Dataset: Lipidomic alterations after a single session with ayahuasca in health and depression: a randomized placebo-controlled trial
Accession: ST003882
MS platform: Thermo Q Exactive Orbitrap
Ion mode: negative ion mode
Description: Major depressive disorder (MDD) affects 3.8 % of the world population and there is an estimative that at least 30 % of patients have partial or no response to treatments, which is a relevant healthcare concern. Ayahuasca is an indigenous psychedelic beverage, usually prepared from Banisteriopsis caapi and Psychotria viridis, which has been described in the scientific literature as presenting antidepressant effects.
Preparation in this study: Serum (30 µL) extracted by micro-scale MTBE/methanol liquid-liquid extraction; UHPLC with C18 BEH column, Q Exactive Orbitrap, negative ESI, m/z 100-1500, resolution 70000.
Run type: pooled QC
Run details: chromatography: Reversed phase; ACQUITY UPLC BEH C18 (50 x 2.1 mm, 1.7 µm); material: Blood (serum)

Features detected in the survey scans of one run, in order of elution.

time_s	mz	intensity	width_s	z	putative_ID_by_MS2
8	348.9025	9.7e5	7	1
8	426.8794	5.0e5	6	1
8	252.9148	4.7e5	7	-
9	124.9914	5.5e6	10	-
15	141.0169	4.2e6	6	-
19	520.8437	5.2e5	19	-
20	346.8786	1.8e6	21	1
22	424.8562	5.8e5	22	1
22	137.0275	4.9e5	97	-
22	141.0169	7.1e6	7	-
23	412.8739	9.4e5	19	1
24	235.9535	2.8e6	21	-
24	315.9273	7.3e5	22	-
27	313.9310	6.6e6	17	-
27	391.9083	2.5e6	16	1
27	314.9292	1.1e6	26	-
27	469.8853	7.9e5	14	1
27	295.9202	5.5e5	16	-
29	373.8975	5.6e5	15	-
29	434.8612	4.9e5	31	-
35	355.9779	6.4e5	19	-
35	380.0326	6.6e5	18	1
36	468.2816	1.4e6	10	1
40	374.8945	7.3e5	27	-
40	169.9288	6.8e5	10	-
42	146.9659	1.3e7	10	-
42	167.9317	2.2e6	11	-
43	254.9611	1.4e6	13	-
43	171.9811	5.0e5	2	-
44	196.9961	3.4e6	3	-
44	116.9725	2.0e6	3	-
44	195.9998	1.4e6	3	-
45	208.9346	2.8e7	5	-
45	172.9913	2.9e6	4	1
45	209.9342	2.7e6	5	1
45	132.8678	1.4e6	4	-
45	134.8947	1.2e6	4	-
45	188.9863	1.0e6	4	-
45	203.0020	8.7e5	4	-
45	212.0023	7.3e5	4	-
45	176.9006	5.0e5	4	-
46	167.0209	1.6e7	4	1
46	187.0070	1.5e7	4	1	C7H7O4S-
46	139.0071	2.3e6	4	-	C3H7O4S-
46	441.2628	1.5e6	6	1
46	154.9187	1.2e6	4	-
46	118.9695	7.2e5	6	-
46	134.8653	6.7e5	4	-
46	234.8592	5.9e5	4	-
46	130.9572	5.8e5	4	-
46	268.8010	5.3e5	4	-
46	136.8917	4.5e5	4	-
46	307.0824	4.4e5	4	-
46	210.9315	1.2e7	5	-
46	116.9725	2.0e6	4	-
46	353.0136	1.6e6	6	1
46	212.9283	7.1e5	4	-
46	245.0488	5.2e5	4	-
47	367.1584	1.3e6	4	1
47	128.0353	1.0e6	3	-	C5H6NO3-
48	286.9120	1.2e7	3	-
48	232.9246	7.9e6	3	-
48	288.9090	5.3e6	3	-
48	364.8891	3.6e6	3	1
48	313.9309	3.4e6	3	-
48	287.9115	1.8e6	3	-
48	250.9816	1.5e6	7	-
48	391.9084	1.3e6	2	-
48	346.8786	1.2e6	3	-
48	233.9241	1.2e6	3	-
48	442.8665	1.1e6	2	-
48	268.9015	1.0e6	3	-
48	370.8687	9.6e5	3	1
48	234.9214	8.2e5	3	-
48	200.9452	7.0e5	8	-
48	334.8964	6.0e5	3	-
48	289.9085	5.7e5	4	-
48	348.8753	5.5e5	4	-
48	369.1741	5.3e5	5	1
48	270.8985	5.0e5	3	-
49	328.9589	6.9e5	5	-
49	119.9470	1.6e6	8	-
49	121.9441	6.4e5	8	-
52	127.0013	2.5e6	66	-
53	293.1759	3.6e6	5	1
53	387.0262	6.6e5	23	-
54	174.0020	4.6e5	4	-
55	374.8944	7.3e5	66	-
55	171.0275	5.6e5	8	-
57	141.0111	4.8e5	23	-
57	215.0328	1.5e7	5	1
57	179.0561	4.7e6	4	1
57	242.0517	3.6e6	5	1	C6H12NO9-
57	161.0454	9.9e5	4	-
57	113.0245	6.8e5	4	-
57	239.0772	6.7e5	4	-
57	269.0880	6.6e5	6	-	C9H17O9-
57	119.0350	6.0e5	4	-
57	223.0823	5.6e5	4	-	C8H15O7-
57	143.0349	4.5e5	4	-
57	101.0244	4.5e5	4	-
58	124.0073	5.8e5	5	-
60	297.1529	4.4e5	6	1
62	435.2024	4.6e6	5	1	C23H31O8-
62	411.1578	7.5e5	4	1
62	438.1770	6.3e5	4	1
63	314.9282	1.2e6	232	-
64	180.0666	7.5e5	7	-
65	167.9317	3.1e6	55	-
66	311.1686	1.3e6	8	1
67	203.0826	9.6e5	7	1
69	164.0716	1.0e6	8	1
69	130.0873	2.2e6	9	1
71	116.0718	5.8e5	9	-
73	325.1842	1.2e6	9	1	C18H29O3S-
74	179.0713	2.2e6	4	1
74	145.0618	8.1e5	10	-	C5H9N2O3-
82	339.1998	8.4e5	9	1
83	156.9908	4.5e6	21	1
83	473.2180	1.7e6	4	1
93	448.1743	1.0e7	4	1
93	445.1998	6.7e6	4	1
93	421.1553	5.2e6	4	1
93	469.1399	8.9e5	4	1
94	233.1034	1.3e6	5	1
99	391.9083	5.3e5	49	-
100	468.2816	8.4e5	53	-
103	310.9021	1.8e6	66	-
109	292.8916	1.4e6	66	-
111	169.9288	1.0e6	54	-
112	146.9659	2.1e7	267	-
112	141.0105	7.2e5	8	-
114	305.0230	2.1e7	4	1
114	387.0261	1.1e7	4	1
114	127.0013	5.6e6	6	1
114	469.0290	4.0e6	4	1
114	373.0104	1.1e6	4	1
114	418.9669	7.7e5	6	1
114	276.9430	7.4e5	7	-
114	418.9128	6.5e5	7	1
114	403.0000	5.9e5	5	-
114	381.0091	5.7e5	7	-
114	455.0136	5.3e5	4	-
114	500.9159	4.7e5	6	1
115	141.0169	1.8e8	7	1
115	223.0199	1.6e7	5	1
115	254.9611	2.5e6	78	-
115	551.0322	1.6e6	4	1
115	358.9459	1.2e6	5	1
115	291.0074	1.2e6	5	1
115	336.9641	1.0e6	7	1
115	143.9912	8.1e5	6	-
115	396.9307	7.9e5	10	1
115	440.9491	7.2e5	5	1
115	209.0043	7.1e5	6	-
115	345.0154	6.2e5	4	-
115	633.0354	5.9e5	4	-
115	320.9969	5.7e5	7	1
115	336.9097	4.7e5	9	-
115	522.9519	4.6e5	4	-
115	116.9725	9.1e5	8	-
117	414.8870	4.5e5	53	-
126	277.2173	1.3e6	7	1
129	167.9317	3.3e6	25	-
132	227.2017	3.9e6	7	1	C14H27O2-
135	327.2329	1.0e6	6	1
142	292.9459	5.9e5	148	-
148	253.2173	3.8e6	7	1
159	434.8612	4.7e5	81	-
160	303.2330	2.4e6	7	1
163	232.9246	5.8e6	177	-
166	205.1597	7.0e5	6	1
175	370.8687	7.9e5	144	1
178	279.2329	1.8e7	7	1
178	292.8916	1.8e6	157	-
178	233.9242	8.2e5	178	-
178	361.2360	6.9e5	7	1
178	310.9021	1.8e6	160	-
178	375.2207	7.2e5	6	1
178	234.9215	5.5e5	166	-
189	361.1872	4.0e6	6	1
189	301.1660	4.0e6	5	1
189	355.9778	5.1e5	170	-
189	209.9690	5.1e5	208	-
198	456.9953	8.3e5	41	-
199	286.9120	2.0e6	204	-
200	218.9992	4.8e5	59	-
201	270.9261	5.9e5	68	-
201	217.0389	6.5e5	54	-
203	201.0255	2.5e7	26	1
203	218.0063	4.8e6	251	1
203	374.9921	2.8e6	35	-
203	283.0286	2.4e6	28	1
203	359.0147	2.2e6	18	1
203	237.9924	6.0e5	23	-
203	216.9919	4.5e5	54	-
204	254.9486	2.0e6	30	-
204	220.9959	1.5e6	250	1
205	236.9922	4.1e6	26	-
205	187.0098	9.1e5	29	1
